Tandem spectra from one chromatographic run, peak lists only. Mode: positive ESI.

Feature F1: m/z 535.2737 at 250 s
(148.0051,22),(319.2421,11),(337.2519,41),(338.2578,11),(395.2564,12),(413.2651,14),(462.2665,100),(463.2697,36),(464.2653,11),(480.2760,9),
(484.2480,21),(500.2123,16),(502.2555,18),(520.2717,12)

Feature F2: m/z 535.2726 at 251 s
(148.0043,20),(227.1429,10),(319.2401,10),(337.2501,31),(338.2546,10),(395.2561,9),(413.2664,15),(462.2673,100),(463.2678,28),(484.2436,16),
(500.2114,15),(502.2570,17),(518.2275,10),(520.2733,11)

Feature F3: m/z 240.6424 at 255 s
(108.0120,14),(119.0866,14),(126.0221,100),(143.0846,13),(145.1022,23),(157.1023,11),(161.1409,8),(171.1133,12),(187.1488,9),(199.1467,24),
(201.1635,8),(209.1360,9),(213.1588,11),(237.1634,12)

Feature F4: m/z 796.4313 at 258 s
(337.2523,20),(413.2656,8),(462.2660,100),(463.2673,40),(464.2717,14),(480.2765,32),(498.2879,11),(500.2110,15),(520.2627,10),(538.2804,57),
(539.2767,25),(554.2491,9),(560.2628,15),(561.2737,7)

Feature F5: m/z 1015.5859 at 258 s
(319.2391,4),(337.2505,21),(462.2656,100),(463.2701,31),(464.2753,13),(480.2733,49),(481.2741,15),(482.2816,6),(498.2855,25),(499.2914,11),
(516.2983,11),(538.2828,7)

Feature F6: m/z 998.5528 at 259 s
(319.2414,5),(337.2506,22),(462.2654,100),(463.2703,27),(464.2593,8),(480.2726,35),(481.2731,8),(482.2854,6),(498.2914,13),(499.2820,5),
(516.2922,5)

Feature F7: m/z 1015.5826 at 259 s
(462.2694,78),(463.2607,23),(464.2726,20),(480.2207,17),(480.2721,100),(481.2777,24),(482.2887,19),(498.2870,81),(499.2824,21),(500.2880,16),
(516.2567,19),(516.3019,50),(517.2964,37),(538.2764,29)

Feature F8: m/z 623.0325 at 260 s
(289.9457,7),(331.9534,12),(351.9581,9),(393.9690,21),(413.9774,16),(415.9706,13),(455.9846,21),(457.9850,7),(475.9936,24),(477.9864,39),
(540.0054,100),(541.0076,11),(558.0159,32),(623.0323,91)

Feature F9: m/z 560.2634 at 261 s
(242.0041,5),(337.2493,8),(381.2558,3),(383.2726,3),(388.3040,3),(506.2172,3),(524.1962,4),(524.2545,4),(525.2454,3),(554.2448,11),
(555.2524,5),(557.2446,6),(558.2316,6),(560.2633,100)

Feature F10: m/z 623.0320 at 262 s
(289.9415,9),(331.9515,14),(351.9614,8),(393.9709,23),(413.9769,16),(415.9724,14),(455.9895,20),(457.9833,9),(475.9924,27),(477.9881,42),
(540.0045,100),(541.0073,14),(558.0170,34),(623.0296,90)

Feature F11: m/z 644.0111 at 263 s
(211.1464,5),(219.1600,5),(243.1068,5),(247.0886,5),(261.1948,5),(287.1221,5),(316.1707,8),(337.2511,8),(357.2030,7),(520.2453,5),
(554.2402,100),(555.2336,19),(556.2500,11),(572.2575,13)

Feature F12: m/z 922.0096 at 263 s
(126.0140,3),(227.1472,3),(313.1574,2),(337.2512,10),(462.2606,26),(463.2634,5),(464.2705,3),(480.2710,13),(498.2851,3),(554.2313,2),
(560.2357,2),(677.9383,3),(789.9777,4),(922.0135,100)

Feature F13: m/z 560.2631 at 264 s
(131.0915,4),(201.1576,5),(309.2634,6),(338.2573,5),(480.2721,5),(498.2864,5),(506.2423,5),(554.2045,4),(554.2529,5),(554.2878,5),
(557.2511,9),(558.1884,8),(558.2397,9),(560.2631,100)

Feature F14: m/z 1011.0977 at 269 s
(462.2663,8),(464.2815,80),(465.2852,23),(480.2764,8),(482.2914,41),(483.2942,13),(498.2870,8),(500.3018,76),(501.3088,25),(502.3072,8),
(522.2856,100),(523.2881,31),(524.2870,10),(999.6018,13)

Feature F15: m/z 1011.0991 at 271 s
(464.2810,87),(465.2841,23),(466.2818,8),(480.2769,8),(482.2914,47),(483.2976,12),(500.3036,72),(501.3074,23),(504.2786,8),(522.2844,100),
(523.2891,30),(524.2891,10),(999.6016,15),(1000.6115,9)

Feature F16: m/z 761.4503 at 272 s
(339.2648,6),(397.2677,10),(464.2815,100),(465.2865,29),(466.2830,8),(482.2953,17),(483.2906,5),(486.2616,8),(500.3056,12),(504.2742,26),
(505.2760,8),(522.2854,77),(523.2899,23),(524.2828,7)

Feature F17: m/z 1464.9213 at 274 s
(412.2819,13),(430.2948,35),(448.3059,35),(464.2802,32),(466.3152,100),(467.3182,31),(482.2921,27),(500.3044,89),(501.3077,33),(965.6166,71),
(966.6234,37),(967.6180,15),(999.6097,18),(1000.6072,12)

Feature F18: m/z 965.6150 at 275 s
(319.2362,5),(337.2505,17),(338.2513,9),(412.2829,100),(413.2863,26),(430.2936,57),(431.2993,19),(448.3054,19),(449.3084,5),(464.2810,80),
(465.2814,25),(466.3165,22),(482.2929,9),(500.3000,9)

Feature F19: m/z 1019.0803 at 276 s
(462.2653,21),(464.2816,97),(465.2838,32),(466.2833,10),(480.2732,15),(482.2917,43),(483.2971,16),(498.2847,14),(500.3027,65),(501.3080,22),
(504.2659,8),(522.2850,100),(523.2881,23),(999.6051,8)

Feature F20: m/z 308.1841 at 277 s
(100.0395,19),(119.0541,5),(121.0663,100),(122.0705,13),(135.0807,48),(136.0785,7),(149.0997,6),(150.1001,8),(167.9952,5),(191.1471,12),
(272.9787,10),(282.0341,6),(292.0480,6),(303.0169,5)

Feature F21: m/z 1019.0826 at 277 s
(462.2651,19),(464.2811,97),(465.2839,26),(466.2834,7),(480.2727,13),(482.2907,42),(483.2944,15),(498.2866,9),(500.3013,61),(501.3063,19),
(504.2748,7),(522.2844,100),(523.2920,21),(999.5994,7)

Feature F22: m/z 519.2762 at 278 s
(126.0205,12),(148.0033,67),(208.0642,11),(321.2563,9),(337.2482,11),(339.2657,24),(361.2488,9),(397.2710,33),(464.2793,100),(465.2887,31),
(466.2793,10),(486.2627,92),(502.2296,25),(504.2745,45)

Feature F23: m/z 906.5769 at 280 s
(339.2664,5),(464.2805,100),(465.2858,29),(466.2813,9),(482.2912,15),(483.2942,5),(500.3032,10)

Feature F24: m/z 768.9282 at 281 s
(339.2656,10),(464.2813,100),(465.2809,28),(466.2843,9),(482.2913,12),(483.3018,5),(500.2961,7),(502.2345,5),(504.2744,4),(522.2833,13),
(523.2880,4),(544.2679,6)

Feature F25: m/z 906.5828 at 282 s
(339.2639,7),(464.1747,6),(464.2835,100),(465.2847,33),(466.2782,7),(482.2908,15),(483.2886,6),(500.3065,19)

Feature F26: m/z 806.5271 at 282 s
(126.0206,4),(215.1851,5),(339.2622,11),(340.2705,4),(464.2823,100),(465.2859,25),(466.2809,9),(482.2906,9)

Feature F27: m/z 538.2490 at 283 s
(104.1102,2),(148.0021,5),(184.0688,6),(363.2648,2),(484.2456,2),(502.2274,15),(503.2465,4),(504.2189,2),(518.1997,2),(520.2432,29),
(521.1772,2),(521.2424,6),(522.2387,5),(538.2502,100)

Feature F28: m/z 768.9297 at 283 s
(339.2658,9),(464.2817,100),(465.2850,33),(466.2877,9),(482.2900,9),(500.3018,11),(504.2740,6),(522.2866,16),(523.2824,6),(544.2702,6)

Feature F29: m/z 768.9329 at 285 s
(339.2695,7),(464.2808,100),(465.2831,32),(466.2860,6),(482.2952,9),(500.3007,10),(504.2681,6),(522.2840,16),(523.2899,5),(544.2697,8)

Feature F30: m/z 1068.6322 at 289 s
(339.2654,4),(464.2805,100),(465.2854,29),(466.2876,9),(482.2920,21),(483.2976,8),(500.3067,19),(501.3069,6)

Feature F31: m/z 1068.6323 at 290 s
(464.2817,100),(465.2845,29),(466.2894,7),(482.2953,18),(483.2895,8),(500.3002,16),(501.3162,5),(522.2868,5),(544.2679,9)

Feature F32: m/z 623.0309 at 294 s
(289.9400,8),(331.9523,11),(351.9565,7),(353.9564,6),(393.9709,21),(413.9766,10),(415.9679,14),(455.9882,17),(475.9960,20),(477.9896,40),
(540.0060,100),(541.0061,14),(558.0160,29),(623.0307,94)

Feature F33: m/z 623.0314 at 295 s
(289.9403,8),(331.9523,13),(351.9611,9),(393.9697,24),(413.9760,15),(415.9703,17),(455.9857,22),(457.9849,8),(475.9931,26),(477.9876,41),
(540.0040,100),(541.0081,11),(558.0168,35),(623.0318,94)

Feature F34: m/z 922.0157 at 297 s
(337.2437,16),(355.2578,8),(373.2620,9),(431.2701,6),(462.2649,56),(463.2724,13),(464.2693,10),(480.2720,29),(498.2370,6),(498.2871,13),
(512.3257,5),(512.3628,6),(516.3075,9),(922.0176,100)

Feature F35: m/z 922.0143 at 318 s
(135.1160,3),(343.2731,5),(348.8756,3),(433.2163,3),(464.2296,3),(528.2719,4),(544.2531,9),(545.2715,4),(546.2581,4),(560.2700,3),
(677.9769,4),(678.9691,4),(760.1608,4),(922.0135,100)

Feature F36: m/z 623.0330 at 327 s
(289.9439,8),(331.9525,13),(351.9598,8),(393.9685,23),(413.9768,16),(415.9724,13),(455.9890,22),(457.9862,6),(475.9984,20),(477.9876,35),
(540.0071,97),(541.0167,12),(558.0142,31),(623.0341,100)

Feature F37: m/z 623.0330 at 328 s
(142.9398,5),(289.9449,6),(331.9516,14),(351.9577,8),(393.9703,20),(413.9748,15),(415.9687,17),(455.9867,18),(475.9901,18),(477.9880,40),
(540.0063,100),(541.0134,10),(558.0145,30),(623.0336,99)

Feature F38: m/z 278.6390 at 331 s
(104.1084,28),(112.9900,7),(125.0017,11),(136.9341,5),(149.0128,9),(163.0191,5),(184.0720,100),(190.9624,9),(198.9720,7),(216.9742,21),
(228.9795,22),(240.0281,5),(240.0986,19),(246.9868,14)

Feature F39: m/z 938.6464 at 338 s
(104.1080,36),(184.0674,6),(445.2222,11),(446.2283,5),(457.2309,59),(458.2382,11),(494.3061,7),(494.3292,7),(504.2730,6),(504.3071,14),
(505.3034,6),(516.3044,100),(517.3115,28),(518.3127,9)

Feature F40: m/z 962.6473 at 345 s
(104.1082,30),(184.0732,13),(483.2487,44),(484.2517,13),(520.3356,12),(521.2862,4),(542.3197,100),(543.3184,34),(544.3342,8)

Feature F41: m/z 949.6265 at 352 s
(104.1067,11),(184.0731,34),(478.3271,5),(496.3371,100),(497.3392,28),(498.3441,5)

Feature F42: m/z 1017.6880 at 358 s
(104.1074,15),(184.0730,100),(185.0767,6),(459.2474,11),(496.3375,65),(497.3428,16),(518.3191,29),(519.3215,12),(520.3334,6),(522.3535,41),
(523.3575,12),(1017.6929,9)

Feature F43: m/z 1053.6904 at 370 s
(104.1077,43),(473.2634,32),(474.2617,7),(485.2625,22),(510.3491,6),(532.3376,100),(533.3376,24),(534.3371,7),(544.3356,74),(545.3399,19),
(1053.6919,8)

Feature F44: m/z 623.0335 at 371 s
(289.9407,7),(331.9471,10),(351.9551,8),(393.9686,22),(413.9768,14),(415.9717,16),(455.9875,16),(457.9927,9),(475.9923,22),(477.9897,33),
(540.0052,100),(541.0109,13),(558.0186,34),(623.0287,99)

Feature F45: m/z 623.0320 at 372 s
(331.9520,16),(351.9609,9),(393.9709,28),(413.9767,11),(415.9713,16),(455.9831,17),(457.9860,8),(475.9912,18),(477.9872,28),(478.9863,6),
(540.0062,91),(541.0140,12),(558.0154,35),(623.0328,100)

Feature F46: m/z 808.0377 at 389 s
(104.1072,38),(487.2749,39),(488.2823,8),(546.3516,100),(547.3531,31),(548.3593,6)

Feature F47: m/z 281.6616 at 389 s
(104.1084,29),(112.9842,10),(149.0234,55),(150.0285,19),(153.1297,11),(167.0290,11),(180.9620,9),(184.0719,100),(190.9650,12),(198.9690,13),
(216.9793,47),(228.9750,31),(244.0264,13),(246.9900,9)

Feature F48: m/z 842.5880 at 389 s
(104.1078,36),(146.9791,5),(487.2783,80),(488.2782,18),(546.3497,100),(547.3539,22)

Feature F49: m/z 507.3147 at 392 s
(104.1076,19),(105.0678,6),(124.9976,8),(161.1305,5),(177.1618,7),(178.1649,5),(184.0755,100),(189.1669,11),(201.1617,12),(203.1689,4),
(215.1812,12),(258.1151,4),(341.3055,10),(492.3365,6)

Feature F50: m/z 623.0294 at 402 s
(283.0198,15),(289.9424,11),(331.9435,10),(341.3083,9),(393.9720,23),(413.9764,10),(415.9725,10),(455.9897,14),(475.9964,19),(477.9870,37),
(540.0062,100),(541.0104,16),(558.0127,34),(623.0300,87)

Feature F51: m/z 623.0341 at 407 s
(283.0223,13),(331.9497,16),(341.2965,16),(393.9687,19),(413.9731,12),(415.9736,20),(443.2565,10),(455.9770,11),(475.9886,19),(477.9901,40),
(540.0062,100),(541.0129,11),(558.0190,31),(623.0325,88)

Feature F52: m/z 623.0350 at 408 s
(283.0199,14),(331.9485,16),(341.3034,10),(351.9530,10),(393.9669,27),(413.9727,13),(415.9679,15),(455.9856,28),(475.9951,27),(477.9865,41),
(540.0044,100),(541.0084,9),(558.0162,38),(623.0338,94)

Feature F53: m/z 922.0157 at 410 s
(177.1694,6),(184.0742,17),(301.1027,10),(301.1410,19),(403.3053,6),(459.2382,6),(487.2589,8),(517.3091,6),(546.2922,8),(546.3646,6),
(548.3173,7),(634.2296,6),(726.5500,6),(922.0049,100)

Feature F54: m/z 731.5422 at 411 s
(124.9907,5),(184.0733,66),(377.2617,100),(378.2683,29),(381.3012,4)

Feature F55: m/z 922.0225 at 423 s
(97.0950,7),(226.9638,5),(299.1947,12),(301.1384,5),(309.0058,5),(359.2547,5),(459.2293,5),(460.2540,7),(470.2796,5),(472.1523,5),
(546.3585,5),(655.2500,5),(725.5613,5),(922.0098,100)

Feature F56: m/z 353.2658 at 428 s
(98.9862,6),(108.0808,5),(109.0361,5),(124.9807,7),(124.9998,21),(184.0737,100),(185.0806,6),(194.0815,5),(203.1846,6),(264.2621,79),
(265.2475,9),(265.2696,14),(293.2070,5),(311.1848,9)

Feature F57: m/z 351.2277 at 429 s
(95.0871,6),(110.1103,5),(125.0009,11),(184.0743,100),(185.0799,6),(264.2685,48),(265.2690,17),(331.2183,5)

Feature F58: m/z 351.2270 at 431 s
(98.9785,7),(105.0756,6),(125.0063,11),(133.1025,8),(145.0831,8),(171.0312,6),(184.0264,6),(184.0732,100),(264.2691,55),(265.2770,8),
(349.1696,6),(349.1979,14)

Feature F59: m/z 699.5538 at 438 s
(184.0736,60),(361.2682,100),(362.2730,23),(363.2774,5)

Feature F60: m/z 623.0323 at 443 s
(289.9438,8),(331.9539,14),(351.9595,13),(393.9716,17),(413.9781,16),(415.9613,15),(455.9804,21),(475.9940,23),(477.9898,41),(478.9905,8),
(540.0074,100),(541.0035,12),(558.0195,34),(623.0329,88)

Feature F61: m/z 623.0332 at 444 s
(289.9446,10),(331.9461,13),(351.9600,11),(353.9568,10),(393.9680,33),(413.9689,13),(415.9675,15),(455.9922,25),(475.9936,19),(477.9867,39),
(540.0064,95),(541.0065,17),(558.0168,33),(623.0311,100)

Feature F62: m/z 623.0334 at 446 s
(289.9442,9),(331.9510,8),(351.9523,8),(393.9667,18),(395.9682,8),(413.9750,14),(415.9697,12),(455.9842,21),(475.9938,23),(477.9905,25),
(540.0043,100),(541.0087,14),(558.0190,30),(623.0349,75)

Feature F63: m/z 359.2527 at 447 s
(133.0767,3),(145.0942,3),(184.0714,10),(222.2273,3),(317.2056,24),(318.2120,3),(359.2534,100)

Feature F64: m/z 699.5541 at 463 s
(184.0725,38),(319.2283,5),(361.2679,100),(362.2741,29)

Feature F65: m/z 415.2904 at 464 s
(98.9893,2),(173.0690,10),(184.0722,2),(219.0343,2),(219.0669,5),(240.0952,2),(357.2753,12),(358.2809,3),(358.3103,2),(359.2910,4),
(369.2820,3),(415.2919,100)

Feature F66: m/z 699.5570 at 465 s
(124.9988,5),(184.0723,100),(361.2684,71),(362.2723,16)

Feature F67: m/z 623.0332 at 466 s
(289.9435,10),(329.9573,8),(331.9508,12),(351.9597,12),(393.9670,33),(413.9760,21),(415.9721,11),(455.9878,19),(475.9904,27),(477.9909,40),
(540.0093,100),(541.0162,17),(558.0149,37),(623.0308,87)

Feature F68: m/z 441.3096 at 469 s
(121.1009,8),(173.0705,6),(203.1718,5),(204.1858,5),(217.2006,5),(219.0791,6),(231.0726,6),(383.2975,9),(400.2451,5),(441.3134,100)

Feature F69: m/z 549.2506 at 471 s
(184.0646,3),(434.2584,4),(477.2619,6),(478.2526,4),(487.1997,3),(487.2854,6),(488.2633,4),(489.2260,10),(490.2346,5),(493.2510,3),
(503.1942,8),(503.2374,15),(521.2531,4),(549.2510,100)

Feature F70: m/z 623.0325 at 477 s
(289.9322,8),(290.9278,7),(331.9527,14),(351.9578,10),(393.9717,21),(413.9802,12),(415.9689,11),(455.9869,20),(475.9933,19),(477.9904,33),
(540.0058,100),(541.0079,16),(558.0120,30),(623.0333,76)

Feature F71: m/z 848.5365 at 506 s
(146.9808,100),(184.0770,27),(200.9528,11),(226.9499,17),(352.8988,12),(575.5071,27),(597.4831,65),(598.4767,26),(721.3578,12),(721.4758,58),
(722.4810,21),(780.5536,95),(781.5514,59),(782.5519,24)

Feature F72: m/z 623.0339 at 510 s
(200.9541,12),(331.9593,12),(351.9564,14),(393.9744,44),(413.9746,19),(415.9760,21),(455.9930,28),(475.9971,26),(477.9922,47),(539.9377,19),
(540.0083,100),(541.0122,16),(558.0206,38),(623.0316,98)

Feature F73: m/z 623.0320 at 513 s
(125.9942,9),(216.9229,11),(226.9494,9),(331.9536,13),(393.9666,21),(395.9645,10),(415.9627,16),(455.9926,15),(475.9850,16),(477.9816,34),
(540.0054,100),(541.0142,11),(558.0096,27),(623.0361,90)

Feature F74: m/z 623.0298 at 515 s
(125.9923,9),(226.9510,11),(289.9439,13),(331.9521,14),(393.9679,25),(413.9764,19),(415.9686,15),(455.9810,16),(475.9922,25),(477.9852,31),
(540.0046,100),(541.0094,17),(558.0163,36),(623.0305,74)

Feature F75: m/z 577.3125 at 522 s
(184.8967,5),(201.0803,4),(218.9146,6),(371.2884,5),(535.2702,100),(536.1985,7),(536.2708,29),(537.2473,4),(537.2788,5),(577.3110,60)

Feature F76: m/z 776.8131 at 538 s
(146.9819,100),(158.9651,10),(184.0742,12),(200.9534,36),(216.9187,14),(226.9531,16),(232.9161,9),(336.9203,9),(465.2271,11),(575.5045,44),
(597.4847,90),(598.4853,13),(721.3625,8),(721.4761,58)

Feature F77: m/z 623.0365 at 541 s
(158.9621,22),(200.9546,14),(216.9207,28),(226.9562,48),(373.9665,20),(393.9767,21),(455.9656,14),(475.9601,22),(475.9936,19),(477.9910,42),
(540.0047,100),(540.9991,15),(558.0259,14),(623.0402,78)

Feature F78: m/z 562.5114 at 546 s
(184.8907,4),(216.9233,6),(218.9176,4),(226.9540,7),(242.8525,5),(252.2581,16),(262.2520,7),(264.2083,9),(264.2682,100),(265.2697,19),
(280.2575,5),(282.2790,14),(559.4885,4),(560.2527,6)

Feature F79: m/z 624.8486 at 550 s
(158.9619,8),(216.9247,18),(226.9535,21),(393.9710,7),(415.9668,6),(477.9857,11),(540.0130,14),(558.0048,5),(621.9272,11),(622.0297,100),
(622.9826,9),(623.0372,19)

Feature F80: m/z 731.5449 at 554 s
(184.0782,38),(209.1034,13),(223.1349,15),(237.1381,18),(263.1560,27),(289.1768,100),(290.1735,25),(292.1614,45),(293.1690,17),(309.1588,57),
(343.2631,21),(359.2521,21),(377.2588,24),(545.4074,12)

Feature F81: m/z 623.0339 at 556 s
(200.9498,18),(216.9201,26),(226.9499,44),(393.9569,28),(413.9719,26),(415.9733,46),(455.9710,28),(475.9898,18),(477.9391,17),(477.9931,40),
(540.0078,92),(540.9977,24),(558.0098,41),(623.0358,100)

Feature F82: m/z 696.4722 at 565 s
(200.9540,6),(218.9238,6),(226.9524,21),(560.4996,100),(561.4960,34),(562.4919,6)

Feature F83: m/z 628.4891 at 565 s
(158.9659,13),(200.9506,6),(216.9265,5),(218.9138,9),(226.9510,21),(560.5023,100),(561.4999,43),(562.4855,13)

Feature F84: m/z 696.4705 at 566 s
(142.9355,5),(158.9608,10),(190.9139,8),(200.9502,35),(216.8890,8),(216.9226,22),(218.9199,14),(226.9508,64),(227.9509,8),(270.9797,6),
(560.4979,100),(561.5007,57),(562.4987,11),(569.3801,6)

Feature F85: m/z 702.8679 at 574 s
(158.9656,17),(184.0762,20),(200.9532,6),(218.9184,6),(226.9497,100),(228.9491,7),(294.9391,7),(362.9161,8),(430.9150,4),(563.5170,5),
(645.3669,6)

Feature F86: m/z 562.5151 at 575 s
(156.9848,8),(158.9599,13),(200.9559,6),(226.9543,14),(262.2525,7),(264.2593,8),(299.1251,6),(358.9656,5),(379.2053,6),(559.3644,4),
(560.4930,13),(562.5084,100)

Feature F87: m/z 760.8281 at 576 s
(158.9695,7),(184.0723,100),(185.0747,4),(216.9224,21),(218.9150,7),(226.9495,37),(352.9004,9)

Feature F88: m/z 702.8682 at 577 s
(158.9623,25),(184.0703,21),(200.9561,5),(226.9511,100),(294.9388,5),(430.8898,4),(430.9211,11),(563.5214,5),(645.3365,5)

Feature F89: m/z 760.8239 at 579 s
(158.9639,15),(184.0208,6),(184.0715,100),(185.0730,6),(186.0766,4),(200.9522,7),(216.9206,39),(218.9110,12),(226.8953,7),(226.9478,73),
(284.9078,8),(294.9380,7),(352.8928,11),(420.8840,7)

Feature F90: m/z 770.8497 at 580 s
(146.9814,4),(158.9643,17),(216.9175,10),(226.9092,6),(226.9491,100),(294.9228,5),(362.9245,15),(430.9097,7)

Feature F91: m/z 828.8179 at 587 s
(158.9632,20),(216.9224,41),(218.9225,18),(226.9503,100),(284.8784,6),(294.9359,8),(336.9280,6),(352.8963,23),(354.8825,6),(362.9289,13),
(420.8795,16),(430.8994,9),(488.8599,7),(560.5356,7)

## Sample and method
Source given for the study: animalia
Mass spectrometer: maXis
Preparation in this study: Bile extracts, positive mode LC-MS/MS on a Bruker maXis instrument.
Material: bile
Method: positive mode LC-MS/MS, maXis
Data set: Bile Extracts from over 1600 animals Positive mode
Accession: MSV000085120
